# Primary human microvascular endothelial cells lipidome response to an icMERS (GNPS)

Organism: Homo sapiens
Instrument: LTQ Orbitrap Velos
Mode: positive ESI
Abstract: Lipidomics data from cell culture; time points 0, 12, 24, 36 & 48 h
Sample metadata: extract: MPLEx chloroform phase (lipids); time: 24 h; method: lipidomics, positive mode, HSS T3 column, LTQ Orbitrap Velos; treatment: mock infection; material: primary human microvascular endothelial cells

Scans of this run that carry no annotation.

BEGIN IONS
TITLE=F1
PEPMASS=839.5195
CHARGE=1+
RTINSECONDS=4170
237.278 25
276.201 26
340.083 120
341.067 174
342.092 72
445.515 486
446.541 232
447.537 400
463.482 999
473.684 26
500.869 26
629.854 24
654.670 168
762.634 124
783.926 42
791.597 31
792.644 480
793.898 25
804.337 48
820.942 59
822.002 523
822.639 344
END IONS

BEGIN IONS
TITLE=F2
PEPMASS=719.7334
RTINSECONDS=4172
184.001 110
421.493 24
435.198 37
451.418 28
578.533 111
590.733 34
645.771 41
658.727 24
659.730 74
660.751 26
661.727 28
662.754 29
663.733 82
666.727 25
673.711 41
683.765 132
684.723 146
685.785 35
687.767 58
691.838 48
701.694 999
702.737 417
END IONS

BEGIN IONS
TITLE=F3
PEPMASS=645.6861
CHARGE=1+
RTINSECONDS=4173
151.163 38
165.123 53
325.390 39
351.374 46
379.431 39
393.421 63
407.422 37
477.525 61
491.455 35
505.514 37
519.479 71
533.523 47
547.644 35
561.571 112
571.634 38
575.765 45
585.747 36
587.643 133
603.637 99
609.701 78
627.697 999
628.654 83
END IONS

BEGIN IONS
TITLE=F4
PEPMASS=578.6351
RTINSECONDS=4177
266.284 157
268.299 151
294.314 942
295.318 128
296.330 218
322.345 259
324.361 941
325.364 169
328.356 128
350.376 120
560.611 999
561.614 394
END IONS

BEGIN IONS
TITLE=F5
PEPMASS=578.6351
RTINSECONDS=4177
560.699 999
561.776 446
END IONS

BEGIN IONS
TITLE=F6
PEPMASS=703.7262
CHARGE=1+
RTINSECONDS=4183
184.088 49
392.399 25
520.614 24
562.795 24
579.521 22
644.796 27
646.784 43
648.684 24
662.808 29
668.738 101
669.775 82
672.812 31
674.809 23
676.818 22
686.794 999
687.818 482
END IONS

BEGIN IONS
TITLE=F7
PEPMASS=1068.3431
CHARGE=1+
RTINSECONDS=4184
147.065 148
149.044 508
150.042 30
167.054 47
207.031 258
208.032 47
209.010 76
221.083 999
222.084 197
225.042 692
226.042 124
239.094 293
240.094 51
281.050 410
282.050 140
295.101 146
296.100 49
299.060 245
300.061 57
341.017 28
355.068 82
356.070 48
END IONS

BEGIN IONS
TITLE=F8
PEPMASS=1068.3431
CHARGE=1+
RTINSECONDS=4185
147.065 175
149.044 494
167.055 50
207.031 295
209.011 65
221.083 999
225.042 620
227.022 27
239.094 313
266.997 25
281.050 457
285.008 44
295.101 157
299.060 290
341.015 53
355.068 112
359.027 31
369.120 39
END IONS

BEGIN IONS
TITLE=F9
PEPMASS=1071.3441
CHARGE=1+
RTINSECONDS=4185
147.065 175
149.044 552
150.043 71
151.041 88
207.032 290
208.032 85
221.083 999
222.084 324
223.079 225
225.042 632
226.042 226
227.038 141
239.094 279
240.094 99
281.050 356
282.050 200
283.048 153
295.102 126
299.060 238
300.061 94
301.058 103
355.070 95
END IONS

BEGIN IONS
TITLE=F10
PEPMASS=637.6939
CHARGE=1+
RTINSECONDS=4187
95.085 7
108.007 7
259.204 47
276.220 7
282.315 7
300.325 28
301.328 26
324.362 11
329.371 8
343.844 7
349.053 7
352.385 7
353.397 16
356.386 10
357.389 10
525.188 8
567.624 9
581.239 16
591.624 129
619.699 20
620.669 8
637.700 999
END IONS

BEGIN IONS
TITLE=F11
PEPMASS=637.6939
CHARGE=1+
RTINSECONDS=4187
259.204 338
260.048 51
283.352 33
300.338 130
301.317 83
544.705 81
549.722 27
562.659 66
567.762 29
573.745 44
577.681 32
581.326 241
582.364 27
590.801 135
591.689 682
601.684 27
602.741 114
607.760 40
609.593 42
618.791 42
619.714 534
620.698 999
END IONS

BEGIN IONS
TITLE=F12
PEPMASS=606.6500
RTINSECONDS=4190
284.290 784
300.343 201
312.328 56
326.366 25
340.361 999
341.144 30
356.426 227
588.663 104
589.682 51
END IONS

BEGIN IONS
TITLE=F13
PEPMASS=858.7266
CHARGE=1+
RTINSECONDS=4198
184.036 999
565.565 24
620.627 33
673.694 32
717.820 44
798.858 23
800.972 21
822.912 22
839.933 92
840.907 273
841.798 159
END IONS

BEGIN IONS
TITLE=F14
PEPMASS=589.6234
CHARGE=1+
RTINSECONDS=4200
123.106 58
151.141 163
165.183 68
179.209 75
267.301 51
295.314 58
309.318 76
323.305 79
337.403 96
351.398 84
379.464 105
393.472 88
407.495 106
435.522 133
449.506 93
477.535 107
487.523 53
491.561 89
505.589 137
519.660 116
533.546 70
571.661 999
END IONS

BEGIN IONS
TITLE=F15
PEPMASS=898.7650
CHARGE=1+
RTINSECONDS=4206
437.401 44
439.419 46
465.416 117
467.384 200
483.406 51
495.473 30
523.531 53
551.542 361
579.598 45
599.616 127
600.566 291
601.563 280
627.516 37
711.662 66
721.717 51
722.736 123
740.770 31
756.715 29
863.910 47
864.895 34
880.954 160
881.846 999
END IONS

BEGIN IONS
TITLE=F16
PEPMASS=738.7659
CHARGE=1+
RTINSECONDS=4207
191.182 102
361.385 86
378.278 160
439.491 108
521.553 120
577.615 85
607.739 94
631.761 165
650.818 91
655.853 99
667.839 120
673.754 183
674.829 102
675.782 299
680.701 103
682.745 151
685.824 211
702.920 101
703.863 388
720.037 94
720.777 999
721.813 520
END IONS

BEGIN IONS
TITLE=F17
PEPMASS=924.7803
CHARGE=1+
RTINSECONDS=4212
439.385 291
465.476 130
467.439 999
483.422 141
491.435 244
493.440 353
495.474 164
509.449 642
521.518 151
537.493 157
549.584 157
575.569 151
577.607 903
593.612 404
605.636 194
653.614 158
737.764 563
747.741 211
748.768 474
765.787 455
766.764 163
890.885 136
END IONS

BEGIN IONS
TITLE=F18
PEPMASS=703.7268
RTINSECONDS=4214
184.040 69
619.735 22
627.753 25
629.776 21
643.701 32
645.691 48
647.656 56
661.710 48
667.771 153
671.726 30
685.707 999
686.809 63
703.725 437
END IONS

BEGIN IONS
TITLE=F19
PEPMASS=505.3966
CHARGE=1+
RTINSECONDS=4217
97.120 32
109.143 58
123.128 71
125.151 72
127.149 52
139.120 62
151.070 195
155.133 33
165.183 39
193.235 86
207.200 33
263.302 46
277.323 55
295.248 34
323.263 44
393.376 35
403.485 72
421.700 41
449.704 81
461.460 42
487.524 999
488.397 80
END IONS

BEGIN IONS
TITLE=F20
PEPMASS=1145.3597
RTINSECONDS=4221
281.040 640
282.071 355
283.209 316
295.132 807
296.056 397
297.185 359
369.101 999
370.166 860
371.161 596
372.192 306
444.163 143
552.741 262
553.803 119
566.690 428
567.703 299
578.810 461
579.793 529
592.657 306
593.746 300
928.018 119
1127.319 244
1128.244 223
END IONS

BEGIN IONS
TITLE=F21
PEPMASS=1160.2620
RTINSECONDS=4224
580.707 911
581.702 999
582.709 399
END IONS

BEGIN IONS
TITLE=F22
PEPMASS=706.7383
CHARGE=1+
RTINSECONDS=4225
167.193 21
632.886 34
653.749 125
671.758 999
688.839 126
689.761 303
END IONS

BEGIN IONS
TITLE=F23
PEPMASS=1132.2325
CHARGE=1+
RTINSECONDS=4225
202.938 54
217.852 40
296.330 234
352.390 66
375.677 64
398.143 53
502.888 57
552.605 877
580.635 999
618.550 57
658.464 59
668.460 74
973.418 55
END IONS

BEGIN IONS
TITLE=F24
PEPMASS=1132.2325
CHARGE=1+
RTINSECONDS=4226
552.787 979
553.597 236
580.788 999
581.576 238
END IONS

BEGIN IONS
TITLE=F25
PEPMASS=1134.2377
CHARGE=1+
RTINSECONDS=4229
268.299 51
269.302 45
296.330 364
297.333 266
298.337 51
300.325 42
324.361 92
325.364 84
352.392 47
353.396 45
535.598 81
552.606 494
553.609 951
554.612 517
555.612 42
562.625 42
563.629 79
564.633 48
580.636 457
581.640 999
582.643 586
583.644 47
END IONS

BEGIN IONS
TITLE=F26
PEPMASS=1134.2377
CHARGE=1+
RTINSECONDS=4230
552.772 579
553.651 878
554.609 305
580.817 597
581.713 999
582.638 339
END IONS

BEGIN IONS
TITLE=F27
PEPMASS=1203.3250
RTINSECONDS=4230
281.052 299
299.076 57
325.024 58
326.024 52
340.999 194
342.125 64
355.040 386
356.082 168
369.247 50
429.029 574
430.028 382
503.120 351
504.162 170
580.683 536
581.666 483
596.435 112
622.668 875
623.701 999
637.821 55
651.593 63
1185.237 66
1186.339 111
END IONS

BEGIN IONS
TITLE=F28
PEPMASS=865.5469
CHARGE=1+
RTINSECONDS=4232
339.989 142
375.441 23
473.496 633
491.492 999
847.047 62
847.943 80
848.575 94
END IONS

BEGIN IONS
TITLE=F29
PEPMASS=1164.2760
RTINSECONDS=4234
580.911 192
581.777 696
582.676 999
583.617 718
584.634 175
END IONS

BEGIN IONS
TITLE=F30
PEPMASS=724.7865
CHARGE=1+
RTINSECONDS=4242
361.357 20
364.306 74
669.661 38
688.921 103
689.868 211
706.857 999
707.858 75
END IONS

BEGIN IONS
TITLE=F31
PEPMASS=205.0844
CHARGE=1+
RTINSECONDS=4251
135.117 999
157.106 789
171.213 779
192.166 772
192.174 798
END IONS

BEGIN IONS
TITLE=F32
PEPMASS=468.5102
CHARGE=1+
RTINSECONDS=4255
282.323 29
338.420 790
339.394 431
340.397 348
356.407 999
357.415 70
412.465 168
END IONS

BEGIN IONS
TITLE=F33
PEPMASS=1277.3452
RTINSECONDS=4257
266.962 96
281.029 380
282.137 97
299.067 79
324.995 161
326.094 61
326.944 67
341.093 366
342.072 110
355.071 996
356.066 420
359.017 73
415.074 65
429.084 999
430.061 452
503.210 511
504.159 271
577.173 83
578.227 65
1259.139 118
1260.326 113
1277.339 201
END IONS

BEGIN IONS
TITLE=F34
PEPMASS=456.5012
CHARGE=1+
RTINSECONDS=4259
283.319 21
300.325 267
301.328 999
302.331 977
311.349 25
312.353 26
340.384 32
END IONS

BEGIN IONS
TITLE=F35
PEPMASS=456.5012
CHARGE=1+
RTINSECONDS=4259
302.339 999
END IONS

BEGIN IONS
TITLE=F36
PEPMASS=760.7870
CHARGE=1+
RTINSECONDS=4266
184.052 275
700.743 26
704.849 69
714.831 21
724.930 38
725.793 108
728.806 27
742.820 366
743.817 999
END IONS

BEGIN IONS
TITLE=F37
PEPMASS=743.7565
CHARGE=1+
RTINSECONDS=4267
281.245 60
309.233 74
323.325 68
337.342 66
351.324 69
365.384 69
379.286 66
393.336 72
407.400 78
435.420 66
449.499 63
463.533 69
477.486 64
491.561 66
519.474 62
533.534 67
659.669 59
685.852 65
687.757 66
697.886 65
707.821 118
725.828 999
END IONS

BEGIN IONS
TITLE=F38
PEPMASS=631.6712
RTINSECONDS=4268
151.161 111
193.218 85
309.346 60
337.382 57
351.410 65
365.431 74
391.446 61
393.455 95
435.436 97
449.506 76
463.508 105
477.484 113
491.577 95
505.658 95
519.615 98
533.630 74
547.653 104
561.702 58
575.753 54
612.854 89
613.743 999
614.689 136
END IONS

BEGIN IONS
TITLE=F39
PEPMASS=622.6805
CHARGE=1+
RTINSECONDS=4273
267.272 70
298.345 67
299.369 27
300.350 630
310.342 51
323.371 85
328.409 63
338.418 191
352.389 31
354.376 70
355.377 31
356.431 999
357.411 34
366.391 35
384.301 44
426.490 107
534.635 58
577.758 22
590.728 21
592.668 32
604.734 252
605.691 356
END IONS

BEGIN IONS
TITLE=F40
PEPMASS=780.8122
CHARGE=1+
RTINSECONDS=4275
193.170 117
389.344 215
392.309 442
420.492 113
509.384 310
537.617 91
639.644 223
655.855 111
673.772 161
689.863 131
692.883 162
697.880 156
709.908 137
715.917 351
717.817 221
724.740 102
727.837 295
729.905 105
745.701 745
762.166 212
762.900 999
763.792 567
END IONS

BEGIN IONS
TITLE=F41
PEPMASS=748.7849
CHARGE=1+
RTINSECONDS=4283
674.797 33
695.746 126
713.781 999
730.260 23
730.900 97
731.830 265
END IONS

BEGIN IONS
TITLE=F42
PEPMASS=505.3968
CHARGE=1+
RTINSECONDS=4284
137.134 111
235.214 35
253.077 92
267.294 95
281.306 66
283.163 70
305.281 33
319.288 72
323.377 125
343.152 29
379.456 173
389.451 33
392.290 38
403.453 67
417.148 32
460.563 31
463.403 42
473.514 30
487.476 999
488.576 139
489.349 29
497.104 30
END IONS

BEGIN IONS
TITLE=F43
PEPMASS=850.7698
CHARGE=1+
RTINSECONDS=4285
521.556 95
522.567 102
523.558 97
549.616 283
550.606 905
551.572 999
552.555 185
553.579 194
575.641 180
576.655 676
577.621 907
578.595 597
579.561 763
580.170 22
603.636 60
604.668 255
605.639 398
815.870 33
833.174 54
833.874 448
END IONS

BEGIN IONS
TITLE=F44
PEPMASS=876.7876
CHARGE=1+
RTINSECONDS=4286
547.492 34
548.535 55
549.539 57
550.565 21
575.650 256
576.626 851
577.546 999
578.510 316
579.500 339
601.641 104
602.651 395
603.597 545
604.579 413
605.547 481
631.620 21
841.825 91
859.200 90
859.841 755
END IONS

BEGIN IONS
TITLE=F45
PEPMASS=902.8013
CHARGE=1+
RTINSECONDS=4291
601.653 259
602.672 921
603.617 999
604.599 374
605.560 379
630.650 24
631.633 27
867.868 103
884.849 107
885.866 880
END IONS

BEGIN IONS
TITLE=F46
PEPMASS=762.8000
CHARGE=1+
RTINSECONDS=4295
111.117 20
123.116 27
124.999 30
184.072 999
185.076 84
186.077 37
744.788 21
END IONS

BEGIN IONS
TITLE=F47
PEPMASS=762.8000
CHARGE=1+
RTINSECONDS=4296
184.037 77
269.221 34
283.306 37
297.327 49
311.339 50
325.316 39
353.258 42
367.428 50
395.483 46
409.273 61
423.443 44
437.501 36
465.494 36
479.515 34
563.509 34
577.544 80
709.905 50
726.914 34
727.830 399
743.858 61
744.955 403
745.817 999
END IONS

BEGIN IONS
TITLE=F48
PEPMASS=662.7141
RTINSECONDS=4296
284.297 698
312.324 57
340.400 999
356.423 243
627.726 25
644.745 193
645.745 308
END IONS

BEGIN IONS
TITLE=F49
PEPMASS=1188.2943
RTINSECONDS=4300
580.686 905
581.572 105
608.713 999
609.582 117
END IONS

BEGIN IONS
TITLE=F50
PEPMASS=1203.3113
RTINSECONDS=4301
594.756 839
595.629 841
608.880 999
609.697 761
END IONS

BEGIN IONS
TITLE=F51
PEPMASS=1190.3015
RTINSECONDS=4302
580.771 467
581.743 888
582.692 410
608.865 500
609.806 999
610.720 474
END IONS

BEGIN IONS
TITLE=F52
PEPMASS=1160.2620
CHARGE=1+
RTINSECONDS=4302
552.631 780
580.674 144
608.711 999
END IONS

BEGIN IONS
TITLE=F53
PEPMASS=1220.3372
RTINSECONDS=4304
608.941 162
609.904 679
610.797 999
611.698 670
612.677 164
END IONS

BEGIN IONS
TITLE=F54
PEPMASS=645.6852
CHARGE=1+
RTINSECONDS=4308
165.164 120
309.255 76
323.276 101
351.369 89
365.360 87
379.390 113
393.412 120
407.405 88
421.437 114
435.462 131
449.459 119
463.507 122
477.517 100
491.589 116
505.539 135
519.568 144
547.600 116
561.545 163
575.624 112
589.605 150
618.748 342
627.682 999
END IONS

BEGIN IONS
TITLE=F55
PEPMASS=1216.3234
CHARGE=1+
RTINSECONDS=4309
296.330 30
352.392 27
353.395 20
591.660 28
608.667 559
609.670 999
610.673 461
611.677 27
END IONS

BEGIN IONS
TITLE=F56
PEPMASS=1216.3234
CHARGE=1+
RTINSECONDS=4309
608.903 877
609.627 999
610.508 133
END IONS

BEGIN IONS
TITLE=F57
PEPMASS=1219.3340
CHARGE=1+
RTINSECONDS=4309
296.330 24
297.333 27
353.396 32
591.661 22
592.663 28
608.668 272
609.671 881
610.674 999
611.677 460
612.681 64
END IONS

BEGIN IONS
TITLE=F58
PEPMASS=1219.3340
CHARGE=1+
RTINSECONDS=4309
609.091 370
609.997 999
610.744 656
611.605 293
END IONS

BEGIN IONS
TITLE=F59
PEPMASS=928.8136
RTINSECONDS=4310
576.611 30
577.615 98
578.599 198
579.593 146
603.618 48
604.636 101
605.617 85
627.636 78
628.649 201
629.629 201
630.658 22
631.631 27
653.689 26
654.652 99
655.637 115
656.668 24
657.651 32
893.929 89
910.275 33
911.148 241
911.934 999
END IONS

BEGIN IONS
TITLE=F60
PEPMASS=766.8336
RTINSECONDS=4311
625.691 25
711.644 57
730.839 137
731.851 216
747.934 50
748.891 999
749.770 153
END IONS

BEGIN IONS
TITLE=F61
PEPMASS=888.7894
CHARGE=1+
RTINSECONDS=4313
561.593 53
563.592 75
575.593 181
577.618 107
587.691 32
589.619 999
591.618 166
601.630 130
603.617 522
615.644 143
617.621 214
629.623 37
631.659 30
853.896 55
871.217 41
871.922 402
END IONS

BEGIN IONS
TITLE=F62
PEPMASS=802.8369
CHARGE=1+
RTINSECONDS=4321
184.084 28
746.886 45
749.935 21
766.824 34
767.870 124
784.012 24
784.975 298
785.887 999
END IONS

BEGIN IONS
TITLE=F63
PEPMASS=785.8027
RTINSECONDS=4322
281.284 52
295.202 53
309.287 50
323.285 55
337.355 50
351.375 63
365.313 54
393.378 55
421.459 51
435.381 55
477.532 62
491.444 65
519.537 48
533.459 59
701.736 52
715.842 51
727.794 76
729.841 64
739.844 55
749.805 96
767.826 999
768.879 54
END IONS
